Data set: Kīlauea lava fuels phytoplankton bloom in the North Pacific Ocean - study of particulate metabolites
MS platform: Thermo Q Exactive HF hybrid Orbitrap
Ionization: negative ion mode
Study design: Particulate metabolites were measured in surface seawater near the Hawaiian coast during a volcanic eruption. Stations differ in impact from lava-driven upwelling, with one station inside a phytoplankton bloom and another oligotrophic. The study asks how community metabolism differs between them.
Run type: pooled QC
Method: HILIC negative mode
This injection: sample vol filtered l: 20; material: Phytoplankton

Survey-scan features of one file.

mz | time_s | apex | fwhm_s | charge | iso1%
411.0901 | 251 | 1.1e5 | 10 | - | -
105.9349 | 252 | 9.0e4 | 19 | - | -
233.1544 | 252 | 7.3e4 | 12 | - | -
281.2491 | 252 | 6.3e4 | 7 | - | -
60.9791 | 253 | 1.4e5 | 18 | - | -
227.7565 | 253 | 1.2e5 | 17 | - | -
79.9562 | 254 | 1.1e5 | 82 | - | -
60.9668 | 255 | 1.6e5 | 7 | - | -
250.1451 | 255 | 7.1e4 | 7 | - | -
284.2680 | 256 | 2.8e5 | 389 | - | -
61.0170 | 256 | 2.6e5 | 12 | - | -
346.8723 | 256 | 1.1e5 | 20 | - | -
348.8700 | 256 | 9.5e4 | 10 | - | -
72.9919 | 256 | 7.6e4 | 4 | - | -
60.8695 | 257 | 2.9e5 | 11 | - | -
98.0236 | 257 | 8.5e4 | 33 | - | -
84.9500 | 258 | 1.8e5 | 9 | - | -
238.1087 | 258 | 1.2e5 | 43 | - | -
148.1124 | 258 | 5.4e4 | 10 | - | -
60.9739 | 259 | 8.9e4 | 25 | - | -
214.0803 | 260 | 3.0e5 | 72 | - | -
156.9957 | 260 | 9.0e4 | 16 | - | -
249.0984 | 260 | 8.8e4 | 18 | - | -
61.0027 | 262 | 2.4e5 | 5 | - | -
217.1193 | 262 | 9.6e4 | 20 | - | -
107.0352 | 262 | 2.5e5 | 6 | - | -
61.0100 | 262 | 8.9e4 | 12 | - | -
211.2817 | 263 | 7.8e4 | 19 | - | -
94.0287 | 263 | 5.3e4 | 14 | - | -
214.0813 | 264 | 3.1e5 | 11 | - | -
60.8694 | 264 | 2.8e5 | 5 | - | -
117.0910 | 264 | 5.4e4 | 7 | - | -
140.0708 | 265 | 6.7e4 | 13 | - | -
233.1546 | 266 | 8.1e4 | 7 | - | -
325.1847 | 267 | 1.1e5 | 57 | - | -
60.8694 | 270 | 3.1e5 | 7 | - | -
266.0897 | 270 | 7.7e4 | 14 | - | -
192.9109 | 270 | 7.2e4 | 14 | - | -
157.0500 | 270 | 7.2e4 | 7 | - | -
135.9442 | 271 | 2.9e5 | 184 | - | -
103.0389 | 271 | 2.2e5 | 100 | - | -
109.0397 | 271 | 1.2e5 | 15 | - | -
250.1450 | 271 | 8.2e4 | 20 | - | -
129.0547 | 271 | 6.2e4 | 17 | - | -
141.0006 | 272 | 1.8e5 | 15 | - | -
140.0095 | 272 | 1.5e5 | 23 | - | -
106.9798 | 272 | 8.8e4 | 18 | - | -
60.9669 | 273 | 1.2e5 | 10 | - | -
312.0958 | 273 | 7.3e4 | 6 | - | -
302.0665 | 274 | 1.5e5 | 15 | - | -
348.8698 | 274 | 8.4e4 | 14 | - | -
307.0517 | 274 | 8.3e4 | 20 | - | -
118.9258 | 275 | 9.2e4 | 33 | - | -
124.9904 | 275 | 7.8e4 | 11 | - | -
148.1123 | 275 | 7.1e4 | 13 | - | -
227.7543 | 275 | 1.2e5 | 15 | - | -
87.0076 | 278 | 1.1e5 | 30 | - | -
212.9375 | 278 | 7.3e4 | 14 | - | -
60.9475 | 279 | 1.7e5 | 41 | - | -
61.0271 | 281 | 1.9e5 | 19 | - | -
192.9110 | 281 | 6.9e4 | 9 | - | -
124.9905 | 281 | 5.2e4 | 6 | - | -
338.9096 | 282 | 7.2e4 | 8 | - | -
194.0756 | 283 | 1.4e5 | 47 | - | -
227.7567 | 283 | 1.2e5 | 13 | - | -
310.9026 | 283 | 1.1e5 | 35 | - | -
105.9349 | 283 | 7.3e4 | 9 | - | -
428.8371 | 283 | 6.7e4 | 7 | - | -
115.0390 | 284 | 1.2e5 | 51 | - | -
233.1545 | 284 | 6.6e4 | 16 | - | -
93.0002 | 285 | 2.5e5 | 14 | - | -
156.9433 | 285 | 1.1e5 | 36 | - | -
60.9792 | 285 | 1.1e5 | 11 | - | -
336.3278 | 286 | 1.8e5 | 27 | - | -
211.2816 | 287 | 7.1e4 | 7 | - | -
268.0715 | 289 | 1.1e5 | 55 | - | -
129.0911 | 290 | 8.1e4 | 23 | - | -
156.9957 | 290 | 7.7e4 | 35 | - | -
61.0170 | 291 | 2.1e5 | 5 | - | -
60.9668 | 291 | 1.4e5 | 10 | - | -
61.0092 | 291 | 1.1e5 | 34 | - | -
74.9926 | 292 | 3.0e5 | 15 | - | -
92.0243 | 292 | 1.6e5 | 8 | - | -
192.9109 | 292 | 8.7e4 | 21 | - | -
280.2648 | 293 | 1.2e5 | 49 | - | -
89.0232 | 293 | 9.9e4 | 31 | - | -
134.8937 | 293 | 7.4e4 | 41 | - | -
258.1459 | 293 | 7.2e4 | 6 | - | -
239.1130 | 293 | 5.9e4 | 18 | - | -
125.8990 | 294 | 8.8e4 | 25 | - | -
240.8708 | 294 | 8.4e4 | 16 | - | -
118.9259 | 294 | 7.6e4 | 14 | - | -
157.0116 | 294 | 7.4e4 | 5 | - | -
112.9846 | 294 | 6.7e4 | 9 | - | -
109.0397 | 295 | 3.0e5 | 7 | - | -
91.0290 | 295 | 2.2e5 | 6 | - | -
138.0188 | 295 | 9.2e4 | 70 | - | -
156.0657 | 295 | 8.0e4 | 7 | - | -
124.9904 | 295 | 6.5e4 | 10 | - | -
60.9738 | 296 | 1.2e5 | 18 | - | -
61.0103 | 296 | 1.0e5 | 9 | - | -
238.1086 | 297 | 9.5e4 | 12 | - | -
208.9343 | 298 | 2.1e5 | 63 | - | -
87.0075 | 298 | 1.1e5 | 6 | - | -
185.0031 | 298 | 9.0e4 | 14 | - | -
232.9247 | 299 | 2.5e5 | 47 | - | -
174.9541 | 299 | 1.5e5 | 21 | - | -
357.0622 | 299 | 1.1e5 | 11 | - | -
210.9316 | 299 | 9.7e4 | 40 | - | -
227.7526 | 300 | 1.3e5 | 26 | - | -
311.1692 | 300 | 9.3e4 | 35 | - | -
206.1629 | 301 | 6.8e4 | 13 | - | -
60.8694 | 302 | 3.0e5 | 4 | - | -
346.8723 | 302 | 1.0e5 | 20 | - | -
112.9982 | 302 | 6.6e4 | 15 | - | -
214.0799 | 303 | 3.1e5 | 32 | - | -
292.8919 | 303 | 1.6e5 | 25 | - | -
155.9462 | 303 | 1.4e5 | 19 | - | -
84.0079 | 303 | 1.1e5 | 150 | - | -
226.1086 | 303 | 7.1e4 | 12 | - | -
137.0267 | 303 | 6.7e4 | 10 | - | -
281.2490 | 303 | 6.6e4 | 26 | - | -
106.0400 | 304 | 2.3e5 | 11 | - | -
60.9568 | 304 | 2.1e5 | 33 | - | -
338.9100 | 304 | 8.5e4 | 16 | - | -
107.0352 | 305 | 9.1e4 | 8 | - | -
224.8034 | 307 | 1.4e5 | 14 | - | -
378.8481 | 309 | 1.0e5 | 7 | - | -
129.0911 | 309 | 8.8e4 | 8 | - | -
98.0236 | 309 | 6.4e4 | 6 | - | -
362.7150 | 310 | 7.9e4 | 10 | - | -
300.8706 | 311 | 2.5e5 | 10 | - | -
438.8077 | 311 | 2.2e5 | 8 | - | -
217.8357 | 311 | 2.0e5 | 11 | - | -
188.9049 | 311 | 1.8e5 | 8 | - | -
443.6442 | 311 | 1.5e5 | 9 | - | -
226.8300 | 311 | 1.2e5 | 8 | - | -
222.9698 | 311 | 7.7e4 | 11 | - | -
212.8725 | 311 | 7.3e4 | 13 | - | -
440.8063 | 312 | 1.4e5 | 8 | - | -
61.0359 | 312 | 1.0e5 | 7 | - | -
360.7153 | 312 | 6.9e4 | 8 | - | -
134.8936 | 313 | 6.5e4 | 6 | - | -
72.9919 | 315 | 9.1e4 | 58 | - | -
61.0041 | 316 | 9.7e4 | 9 | - | -
117.0910 | 317 | 6.1e4 | 5 | - | -
273.0766 | 318 | 2.0e5 | 13 | - | -
63.9914 | 319 | 1.6e5 | 16 | - | -
209.9489 | 319 | 1.2e5 | 7 | - | -
112.9982 | 319 | 9.2e4 | 17 | - | -
235.9537 | 320 | 3.4e5 | 16 | - | -
313.9314 | 320 | 1.5e5 | 16 | - | -
426.8394 | 321 | 8.4e4 | 7 | - | -
129.0911 | 321 | 6.7e4 | 7 | - | -
60.8694 | 322 | 3.3e5 | 11 | - | -
152.0379 | 322 | 1.1e5 | 9 | - | -
107.0352 | 322 | 7.7e4 | 8 | - | -
61.0270 | 323 | 2.1e5 | 25 | - | -
137.0266 | 323 | 8.1e4 | 17 | - | -
338.9099 | 324 | 8.6e4 | 35 | - | -
79.9562 | 324 | 6.4e4 | 14 | - | -
61.0100 | 325 | 1.1e5 | 7 | - | -
280.2649 | 325 | 1.0e5 | 62 | - | -
138.0188 | 325 | 7.7e4 | 7 | - | -
134.8937 | 325 | 6.2e4 | 17 | - | -
63.9995 | 326 | 8.2e4 | 7 | - | -
61.0359 | 327 | 1.3e5 | 8 | - | -
428.8370 | 327 | 1.0e5 | 11 | - | -
211.2819 | 327 | 6.3e4 | 5 | - | -
256.2364 | 328 | 3.0e5 | 250 | - | -
60.9739 | 328 | 1.4e5 | 40 | - | -
227.7517 | 328 | 1.2e5 | 7 | - | -
348.8697 | 329 | 8.0e4 | 15 | - | -
125.8989 | 329 | 6.6e4 | 18 | - | -
61.0268 | 330 | 1.9e5 | 12 | - | -
134.0462 | 330 | 1.1e5 | 20 | - | -
219.1754 | 330 | 6.0e4 | 7 | - | -
196.9033 | 331 | 6.4e4 | 21 | - | -
206.1628 | 333 | 7.2e4 | 12 | - | -
60.9571 | 334 | 1.6e5 | 23 | - | -
148.1124 | 334 | 8.2e4 | 13 | - | -
193.0663 | 335 | 1.4e5 | 26 | - | -
61.0090 | 335 | 1.3e5 | 10 | - | -
98.0236 | 335 | 8.9e4 | 21 | - | -
258.1463 | 335 | 6.9e4 | 5 | - | -
311.1692 | 336 | 1.0e5 | 76 | - | -
192.9109 | 336 | 9.9e4 | 24 | - | -
99.9246 | 336 | 9.5e4 | 20 | - | -
117.0911 | 336 | 7.4e4 | 11 | - | -
473.2830 | 337 | 1.3e5 | 16 | - | -
428.8373 | 337 | 5.7e4 | 9 | - | -
117.0183 | 338 | 1.0e5 | 11 | - | -
136.9358 | 338 | 7.2e4 | 21 | - | -
178.0805 | 339 | 1.9e5 | 22 | - | -
60.9671 | 339 | 1.3e5 | 44 | - | -
125.8991 | 339 | 8.6e4 | 9 | - | -
250.1451 | 339 | 7.0e4 | 7 | - | -
118.9258 | 339 | 5.3e4 | 7 | - | -
60.8694 | 340 | 3.0e5 | 5 | - | -
109.0396 | 340 | 2.3e5 | 8 | - | -
